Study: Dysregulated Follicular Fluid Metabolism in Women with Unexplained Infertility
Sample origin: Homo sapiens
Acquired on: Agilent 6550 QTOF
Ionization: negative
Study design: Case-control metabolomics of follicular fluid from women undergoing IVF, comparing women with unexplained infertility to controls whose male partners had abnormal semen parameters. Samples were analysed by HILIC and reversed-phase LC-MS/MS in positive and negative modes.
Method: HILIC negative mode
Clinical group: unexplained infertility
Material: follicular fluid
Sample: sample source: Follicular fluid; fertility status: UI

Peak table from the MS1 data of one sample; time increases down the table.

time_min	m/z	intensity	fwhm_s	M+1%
2.07	154.9904	2.9e2	13	-
2.11	130.0507	9.6e2	12	-
2.11	272.7958	9.5e2	42	-
2.11	131.0819	5.7e2	18	-
2.11	216.9946	5.1e2	23	-
2.11	151.9199	4.5e2	30	-
2.11	337.9276	3.2e2	20	-
2.11	500.6374	3.0e2	26	-
2.13	262.7834	1.1e3	71	-
2.13	355.0040	8.7e2	47	-
2.13	138.0207	4.5e2	12	-
2.13	312.8823	4.0e2	13	-
2.13	294.8840	3.9e2	27	-
2.18	130.9657	1.2e3	55	-
2.18	132.9953	1.1e3	93	-
2.18	301.8261	3.8e2	17	-
2.18	322.7391	3.1e2	15	-
2.18	189.8686	3.0e2	12	-
2.21	218.0666	1.1e3	7	-
2.21	290.0866	9.6e2	11	-
2.21	445.9973	7.8e2	10	-
2.21	598.0868	7.6e2	100	-
2.21	206.0488	7.3e2	10	-
2.21	264.7794	6.6e2	43	-
2.21	335.9261	4.5e2	22	-
2.21	218.9886	4.4e2	14	-
2.21	235.9263	3.7e2	11	-
2.23	265.8494	1.2e3	74	-
2.23	300.0491	9.9e2	28	-
2.23	181.8378	9.6e2	48	-
2.23	207.0440	8.0e2	9	-
2.23	243.9176	7.0e2	9	-
2.23	176.0437	4.5e2	15	-
2.23	282.9942	4.2e2	9	-
2.23	314.8801	3.1e2	15	-
2.28	143.8863	1.2e3	68	-
2.28	241.9195	8.5e2	9	-
2.28	256.9552	6.5e2	31	-
2.28	311.0204	5.0e2	10	-
2.28	238.9326	4.7e2	20	-
2.28	114.9874	4.5e2	14	-
2.29	309.0286	1.2e3	11	-
2.29	587.1247	1.1e3	12	-
2.29	263.8509	1.1e3	50	-
2.29	158.8921	8.1e2	60	-
2.29	260.7871	6.1e2	46	-
2.29	330.8045	4.3e2	24	-
2.31	150.9471	7.5e2	26	-
2.31	286.8577	5.5e2	29	-
2.31	214.8537	5.2e2	23	-
2.31	239.9039	5.1e2	21	-
2.33	118.0311	1.2e3	57	-
2.33	185.8762	9.8e2	81	-
2.33	104.9561	5.7e2	48	-
2.33	127.0027	4.3e2	11	-
2.33	126.8788	3.6e2	15	-
2.36	326.7587	1.1e3	67	-
2.36	336.0602	5.5e2	9	-
2.36	192.9893	4.0e2	13	-
2.36	384.7186	3.9e2	33	-
2.36	142.9495	3.5e2	12	-
2.40	187.8702	6.7e2	16	-
2.40	222.8855	6.2e2	23	-
2.40	300.9021	3.0e2	22	-
2.41	212.8398	8.2e2	45	-
2.41	248.9677	6.3e2	11	-
2.41	232.9166	5.6e2	30	-
2.41	104.9538	5.5e2	21	-
2.41	162.9988	4.0e2	10	-
2.41	131.8887	3.6e2	7	-
2.41	414.9642	3.2e2	20	-
2.43	215.0309	9.5e2	40	-
2.43	247.0429	8.3e2	60	-
2.43	224.9795	8.0e2	22	-
2.43	154.9584	7.6e2	31	-
2.43	135.9009	6.9e2	30	-
2.43	234.8681	6.8e2	55	-
2.43	242.9437	5.0e2	28	-
2.43	129.8919	4.8e2	28	-
2.43	280.8448	3.8e2	13	-
2.43	226.9677	3.8e2	11	-
2.43	111.0087	3.5e2	6	-
2.43	290.8668	3.2e2	13	-
2.47	272.7973	9.8e2	11	-
2.47	152.9780	9.6e2	28	-
2.47	150.8617	7.2e2	24	-
2.47	296.8884	5.9e2	19	-
2.47	172.9980	5.8e2	33	-
2.47	135.8977	5.2e2	13	-
2.47	330.7562	4.7e2	37	-
2.47	160.9773	4.6e2	7	-
2.47	306.9160	3.6e2	12	-
2.48	180.9740	1.1e3	16	-
2.48	170.9450	7.8e2	56	-
2.48	170.9869	5.2e2	61	-
2.48	198.9401	2.8e2	14	-
2.50	138.9195	1.2e3	90	-
2.50	556.1216	4.1e2	47	-
2.50	280.8239	4.0e2	15	-
2.52	168.9483	1.1e3	59	-
2.52	116.9275	1.1e3	102	-
2.52	228.9591	8.3e2	34	-
2.52	324.7622	7.7e2	39	-
2.52	181.8971	7.2e2	104	-
2.52	156.9556	5.3e2	42	-
2.52	142.9155	4.9e2	22	-
2.52	114.9882	4.9e2	24	-
2.52	178.0064	3.4e2	17	-
2.53	152.8822	1.2e3	40	-
2.53	322.0429	7.6e2	13	-
2.53	247.0386	7.2e2	26	-
2.53	160.9148	6.3e2	67	-
2.53	356.9980	4.5e2	6	-
2.53	116.9950	4.3e2	35	-
2.53	146.9611	4.2e2	26	-
2.53	292.8905	4.0e2	12	-
2.57	162.0188	7.1e2	26	-
2.57	112.9058	4.8e2	22	-
2.57	248.9664	4.8e2	20	-
2.57	129.8683	4.4e2	21	-
2.57	134.9876	4.3e2	34	-
2.61	264.7822	7.2e2	45	-
2.61	228.8526	4.2e2	34	-
2.62	150.9823	6.5e2	64	-
2.62	225.8985	5.6e2	13	-
2.62	176.0458	4.7e2	13	-
2.66	239.0880	1.2e3	36	-
2.66	300.9742	7.4e2	7	-
2.66	165.8416	7.4e2	75	-
2.66	176.8257	5.0e2	45	-
2.68	258.9817	8.2e2	15	-
2.68	300.0462	8.0e2	20	-
2.68	230.9561	7.8e2	38	-
2.68	203.8375	4.4e2	14	-
2.68	294.8862	2.9e2	11	-
2.69	168.0250	7.9e2	20	-
2.69	272.7940	6.3e2	16	-
2.69	246.9268	6.1e2	17	-
2.69	279.8574	6.0e2	90	-
2.69	264.9916	4.5e2	38	-
2.69	286.8596	4.2e2	34	-
2.69	249.0385	3.6e2	18	-
2.71	187.8724	7.6e2	57	-
2.71	247.0419	7.5e2	12	-
2.71	171.0212	4.4e2	12	-
2.71	231.8709	3.9e2	16	-
2.71	256.7708	2.9e2	14	-
2.73	163.0024	6.2e2	53	-
2.73	131.0724	4.5e2	11	-
2.73	261.8479	3.8e2	19	-
2.73	146.9392	3.8e2	22	-
2.74	184.9501	8.4e2	22	-
2.74	296.0525	7.9e2	35	-
2.74	134.8930	7.1e2	12	-
2.74	239.9020	4.4e2	18	-
2.74	220.9275	4.3e2	11	-
2.79	447.0617	1.1e3	14	-
2.79	555.1259	7.9e2	130	-
2.79	218.9323	4.6e2	26	-
2.79	180.9004	3.5e2	11	-
2.79	337.9256	3.2e2	11	-
2.80	158.9779	1.2e3	18	-
2.80	469.0452	6.5e2	11	-
2.80	305.0765	4.4e2	7	-
2.80	156.9562	4.4e2	35	-
2.82	202.8026	8.0e2	23	-
2.82	154.0612	4.3e2	17	-
2.82	119.9142	3.9e2	14	-
2.82	413.6495	3.9e2	24	-
2.87	300.0495	7.2e2	26	-
2.87	150.8606	5.2e2	15	-
2.87	172.9963	4.7e2	11	-
2.87	176.0420	3.9e2	15	-
2.87	411.6521	3.4e2	13	-
2.89	132.8849	9.5e2	9	-
2.89	247.0381	8.4e2	26	-
2.89	110.9081	7.5e2	77	-
2.89	158.9525	4.9e2	22	-
2.91	576.1039	1.2e3	120	-
2.91	118.0299	1.0e3	94	-
2.91	120.9372	8.0e2	69	-
2.91	398.0623	7.8e2	45	-
2.91	260.7862	6.3e2	14	-
2.91	556.1196	5.6e2	40	-
2.91	203.0583	5.2e2	7	-
2.92	140.9173	9.5e2	69	-
2.92	275.0885	8.3e2	18	-
2.92	412.9616	3.0e2	14	-
2.94	200.9209	5.4e2	19	-
2.94	231.8705	3.6e2	10	-
2.99	203.0551	6.6e2	36	-
2.99	230.9587	6.6e2	11	-
2.99	256.8195	6.5e2	12	-
2.99	272.7983	5.7e2	11	-
2.99	150.9475	4.9e2	59	-
2.99	577.1088	4.2e2	13	-
2.99	343.9951	4.2e2	49	-
2.99	242.9441	3.1e2	10	-
3.01	156.9252	8.0e2	72	-
3.01	261.8144	5.9e2	24	-
3.01	253.8268	5.6e2	29	-
3.01	257.0707	4.0e2	8	-
3.02	179.0556	1.1e3	13	-
3.02	256.9562	6.7e2	29	-
3.02	355.0023	6.2e2	14	-
3.02	222.8463	6.0e2	9	-
3.02	129.8919	3.4e2	10	-
3.06	154.9595	6.2e2	13	-
3.06	189.8699	5.1e2	41	-
3.06	246.9274	4.2e2	21	-
3.06	222.8860	3.5e2	14	-
3.06	203.0819	3.2e2	14	-
3.06	348.9916	3.1e2	21	-
3.10	323.8688	6.6e2	14	-
3.10	556.1244	5.7e2	31	-
3.10	121.0293	5.1e2	35	-
3.11	329.8847	9.2e2	9	-
3.11	249.9435	8.3e2	13	-
3.11	134.0329	6.6e2	18	-
3.11	248.9743	5.1e2	24	-
3.11	249.0377	4.9e2	20	-
3.11	275.0909	4.2e2	26	-
3.11	165.9025	3.5e2	20	-
3.11	558.1005	3.2e2	36	-
3.15	265.9084	1.2e3	8	-
3.15	263.9118	1.1e3	16	-
3.15	288.1197	1.0e3	14	-
3.15	221.9263	8.7e2	13	-
3.15	392.1116	7.7e2	11	-
3.15	461.0783	6.4e2	12	-
3.15	321.8724	6.1e2	11	-
3.15	187.8727	6.1e2	52	-
3.20	300.0457	5.3e2	12	-
3.20	119.9145	4.5e2	42	-
3.20	338.9903	3.3e2	15	-
3.24	283.2632	6.9e2	83	-
3.24	310.1027	6.5e2	13	-
3.30	520.9861	1.3e3	10	-
3.30	272.0881	1.1e3	14	-
3.30	306.0754	1.0e3	18	-
3.30	263.8516	8.2e2	44	-
3.30	162.0192	6.4e2	36	-
3.30	267.8470	6.3e2	26	-
3.30	480.0727	6.2e2	13	-
3.30	513.9704	5.2e2	8	-
3.30	222.9983	4.7e2	10	-
3.30	116.9944	3.8e2	24	-
3.30	507.0079	3.2e2	7	-
3.32	586.9630	5.2e2	9	-
3.32	478.9966	5.1e2	5	-
3.32	499.0032	4.3e2	5	-
3.32	578.9447	4.2e2	9	-
3.33	584.9594	6.5e2	9	-
3.33	522.9806	6.3e2	14	-
3.33	261.0153	6.0e2	33	-
3.33	371.9050	4.1e2	19	-
3.33	235.9261	3.3e2	8	-
3.37	165.0397	8.7e2	14	-
3.37	217.8511	8.1e2	13	-
3.37	115.0391	7.0e2	104	-
3.37	222.8430	6.5e2	34	-
3.37	134.9876	4.1e2	22	-
3.40	180.9733	9.3e2	54	-
3.40	609.1160	7.4e2	15	-
3.40	103.0384	7.0e2	14	-
3.40	220.9860	4.2e2	13	-
3.41	210.9501	6.6e2	32	-
3.41	229.8724	5.2e2	21	-
3.41	150.8868	4.5e2	16	-
3.41	146.0251	3.7e2	9	-
3.45	168.9483	8.1e2	21	-
3.45	206.9727	5.7e2	12	-
3.45	156.9254	4.5e2	38	-
3.47	145.0604	5.5e2	14	-
3.47	255.2297	5.5e2	14	-
3.49	173.1011	4.3e2	15	-
3.50	256.8221	5.6e2	19	-
3.50	230.9557	4.6e2	13	-
3.50	247.0003	4.4e2	25	-
3.52	102.9536	6.8e2	24	-
3.52	183.9129	4.0e2	5	-
3.55	207.9275	5.2e2	14	-
3.55	149.0440	4.1e2	11	-
3.55	150.9817	3.8e2	34	-
3.59	346.1442	8.6e2	14	-
3.59	267.0956	6.3e2	11	-
3.61	220.8468	8.3e2	40	-
3.61	167.8372	7.4e2	12	-
3.61	128.8885	5.0e2	14	-
3.64	229.8747	4.1e2	20	-
3.65	146.9370	5.4e2	25	-
3.65	228.9605	5.2e2	15	-
3.65	556.1199	3.3e2	13	-
3.69	398.0594	4.2e2	12	-
3.72	303.1306	8.1e2	12	-
3.72	411.6521	2.9e2	15	-
3.75	185.0559	8.9e2	23	-
3.75	225.0492	8.5e2	14	-
3.75	135.9016	5.3e2	59	-
3.75	167.8354	4.1e2	26	-
3.75	175.9596	4.0e2	21	-
3.75	170.9455	3.8e2	17	-
3.75	325.1127	2.9e2	12	-
3.77	177.8449	9.7e2	25	-
3.77	158.8924	4.1e2	5	-
3.77	141.0659	2.9e2	14	-
3.79	179.0549	7.7e2	10	-
3.79	207.9315	7.6e2	21	-
3.79	186.8734	6.5e2	27	-
3.80	242.9877	3.6e2	12	-
3.83	146.9615	4.4e2	11	-
3.83	113.0244	3.3e2	13	-
3.85	261.8136	4.9e2	14	-
3.85	161.9482	3.1e2	10	-
3.87	162.0196	6.8e2	12	-
3.87	247.0926	6.5e2	13	-
3.87	215.0074	3.8e2	15	-
3.88	170.9892	5.1e2	41	-
3.88	165.8396	4.1e2	11	-
3.90	263.8475	5.8e2	5	-
3.92	158.9778	1.1e3	74	-
3.92	300.0482	5.0e2	32	-
3.95	253.8268	4.2e2	10	-
3.99	576.1058	5.4e2	27	-
3.99	141.8891	5.0e2	7	-
3.99	222.8437	4.3e2	10	-
3.99	146.9370	3.9e2	8	-
3.99	114.9873	3.8e2	12	-
3.99	137.0251	2.8e2	8	-
4.00	265.8465	6.0e2	8	-
4.00	263.8510	5.1e2	5	-
4.03	128.8930	5.3e2	12	-
4.03	171.8327	4.5e2	6	-
4.05	145.9296	7.8e2	43	-
4.05	207.9315	6.7e2	7	-
4.05	127.0020	4.7e2	20	-
4.07	283.2644	6.5e2	5	-
4.07	304.0334	5.2e2	15	-
4.08	248.9741	6.2e2	14	-
4.08	120.8981	4.1e2	15	-
4.08	121.0292	3.5e2	8	-
4.12	210.9488	9.7e2	9	-
4.12	200.9209	8.8e2	38	-
4.16	230.1147	8.4e2	19	-
4.16	253.9831	4.8e2	9	-
4.16	280.9829	4.5e2	9	-
4.18	147.0647	1.3e3	13	-
4.18	364.9946	8.8e2	22	-
4.18	176.9974	8.6e2	36	-
4.18	212.1037	6.5e2	20	-
4.18	116.9955	5.7e2	18	-
4.18	318.9830	4.8e2	15	-
4.18	128.9958	3.6e2	14	-
4.21	161.8416	9.3e2	34	-
4.21	162.9482	5.7e2	28	-
4.21	207.0120	5.4e2	16	-
4.21	161.8565	5.1e2	23	-
4.25	419.0467	1.3e3	20	-
4.25	240.9694	9.7e2	17	-
4.25	217.0055	8.3e2	15	-
4.25	243.9678	7.9e2	27	-
4.25	169.8981	5.5e2	22	-
4.25	382.0691	5.5e2	46	-
4.25	229.9731	5.0e2	17	-
4.25	343.9864	3.6e2	9	-
4.26	187.9769	1.2e3	17	-
4.26	313.0505	1.2e3	17	-
4.26	375.0216	7.6e2	12	-
4.26	119.0332	6.3e2	8	-
4.26	366.9899	5.0e2	9	-
4.28	119.9143	1.0e3	18	-
4.28	375.0148	7.2e2	13	-
4.28	242.9667	7.0e2	13	-
4.28	244.9664	4.9e2	13	-
4.28	152.9954	4.4e2	18	-
4.28	121.0293	4.0e2	13	-
4.32	436.1571	8.2e2	19	-
4.32	247.0278	7.3e2	17	-
4.32	186.9151	6.9e2	24	-
4.32	258.9969	6.9e2	15	-
4.32	413.6502	6.3e2	21	-
4.32	411.6534	5.6e2	40	-
4.32	403.0717	4.5e2	15	-
4.32	178.9891	4.5e2	11	-
4.32	344.9951	4.2e2	15	-
4.32	415.6473	3.8e2	19	-
4.32	251.8643	3.1e2	22	-
4.32	267.9437	2.5e2	6	-
4.35	236.9997	1.0e3	18	-
4.35	322.9985	5.6e2	11	-
4.35	398.0606	5.1e2	45	-
4.35	358.9956	4.8e2	17	-
4.35	284.9986	3.9e2	12	-
4.35	230.9615	3.3e2	16	-
4.37	247.0323	8.8e2	8	-
4.37	208.9834	7.5e2	21	-
4.37	188.9118	7.5e2	22	-
4.37	398.0630	6.0e2	32	-
4.37	228.9868	4.6e2	14	-
4.37	253.9843	4.2e2	11	-
